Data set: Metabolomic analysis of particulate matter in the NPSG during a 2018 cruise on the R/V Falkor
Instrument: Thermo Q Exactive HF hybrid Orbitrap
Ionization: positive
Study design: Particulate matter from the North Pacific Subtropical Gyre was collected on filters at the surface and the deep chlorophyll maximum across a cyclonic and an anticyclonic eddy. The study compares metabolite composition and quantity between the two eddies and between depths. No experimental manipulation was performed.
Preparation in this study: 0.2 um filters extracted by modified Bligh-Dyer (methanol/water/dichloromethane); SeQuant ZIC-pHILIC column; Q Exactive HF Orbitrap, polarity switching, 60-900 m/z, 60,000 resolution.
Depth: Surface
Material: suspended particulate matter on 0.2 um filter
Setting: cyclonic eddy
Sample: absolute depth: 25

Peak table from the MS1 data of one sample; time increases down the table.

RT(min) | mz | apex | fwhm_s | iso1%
21.26 | 157.083 | 2.2e5 | 37 | -
21.26 | 253.932 | 2.1e5 | 43 | -
21.26 | 678.816 | 2.1e5 | 19 | -
21.26 | 731.764 | 2.0e5 | 7 | -
21.26 | 792.797 | 1.9e5 | 6 | -
21.26 | 629.843 | 1.8e5 | 19 | -
21.26 | 635.322 | 1.5e5 | 11 | -
21.26 | 233.991 | 1.4e5 | 6 | -
21.28 | 677.313 | 2.6e5 | 15 | -
21.28 | 435.856 | 2.6e5 | 26 | -
21.28 | 600.817 | 1.6e5 | 6 | -
21.28 | 114.559 | 1.6e5 | 29 | -
21.28 | 316.921 | 1.3e5 | 11 | -
21.28 | 547.882 | 1.1e5 | 6 | -
21.29 | 647.782 | 2.5e5 | 23 | -
21.29 | 700.799 | 1.9e5 | 18 | -
21.31 | 253.105 | 1.6e5 | 19 | -
21.32 | 315.937 | 1.8e5 | 47 | -
21.32 | 292.875 | 1.2e5 | 14 | -
21.34 | 620.825 | 1.7e5 | 6 | -
21.35 | 227.321 | 2.4e5 | 10 | -
21.35 | 671.834 | 2.1e5 | 22 | -
21.35 | 740.817 | 1.9e5 | 57 | -
21.35 | 163.033 | 1.1e5 | 6 | -
21.37 | 832.814 | 2.5e5 | 38 | -
21.37 | 708.312 | 2.5e5 | 12 | -
21.37 | 129.062 | 2.3e5 | 54 | -
21.37 | 64.987 | 1.6e5 | 50 | -
21.37 | 593.331 | 1.6e5 | 4 | -
21.37 | 82.538 | 1.5e5 | 9 | -
21.38 | 554.815 | 2.4e5 | 28 | -
21.38 | 731.759 | 1.8e5 | 11 | -
21.38 | 129.031 | 1.7e5 | 9 | -
21.38 | 214.940 | 1.1e5 | 9 | -
21.41 | 572.822 | 2.5e5 | 8 | -
21.41 | 834.286 | 2.5e5 | 11 | -
21.41 | 874.805 | 2.2e5 | 18 | -
21.41 | 848.720 | 2.0e5 | 33 | -
21.41 | 448.889 | 1.9e5 | 11 | -
21.41 | 624.330 | 1.7e5 | 10 | -
21.41 | 547.881 | 1.6e5 | 11 | -
21.41 | 730.293 | 1.5e5 | 11 | -
21.41 | 631.815 | 1.4e5 | 11 | -
21.43 | 673.808 | 2.1e5 | 8 | -
21.43 | 629.843 | 1.9e5 | 5 | -
21.43 | 315.907 | 1.4e5 | 18 | -
21.43 | 80.954 | 1.2e5 | 11 | -
21.43 | 165.068 | 1.1e5 | 9 | -
21.44 | 253.962 | 1.9e5 | 12 | -
21.44 | 463.900 | 1.7e5 | 17 | -
21.44 | 128.817 | 1.5e5 | 7 | -
21.45 | 359.922 | 2.7e5 | 89 | -
21.45 | 400.871 | 1.6e5 | 11 | -
21.45 | 857.739 | 1.5e5 | 9 | -
21.45 | 660.780 | 1.5e5 | 10 | -
21.47 | 697.823 | 2.2e5 | 31 | -
21.47 | 463.873 | 1.8e5 | 15 | -
21.47 | 413.861 | 1.5e5 | 12 | -
21.48 | 837.729 | 2.5e5 | 32 | -
21.48 | 784.745 | 2.0e5 | 18 | -
21.48 | 166.065 | 1.4e5 | 11 | -
21.48 | 536.841 | 8.6e4 | 5 | -
21.50 | 401.899 | 2.7e5 | 17 | -
21.50 | 330.876 | 1.4e5 | 5 | -
21.51 | 196.941 | 2.4e5 | 24 | -
21.51 | 145.980 | 2.3e5 | 19 | -
21.51 | 666.822 | 2.0e5 | 5 | -
21.51 | 128.877 | 1.7e5 | 9 | -
21.53 | 94.547 | 2.0e5 | 4 | -
21.53 | 111.040 | 1.9e5 | 19 | -
21.53 | 506.874 | 1.8e5 | 26 | -
21.54 | 134.069 | 2.1e5 | 4 | -
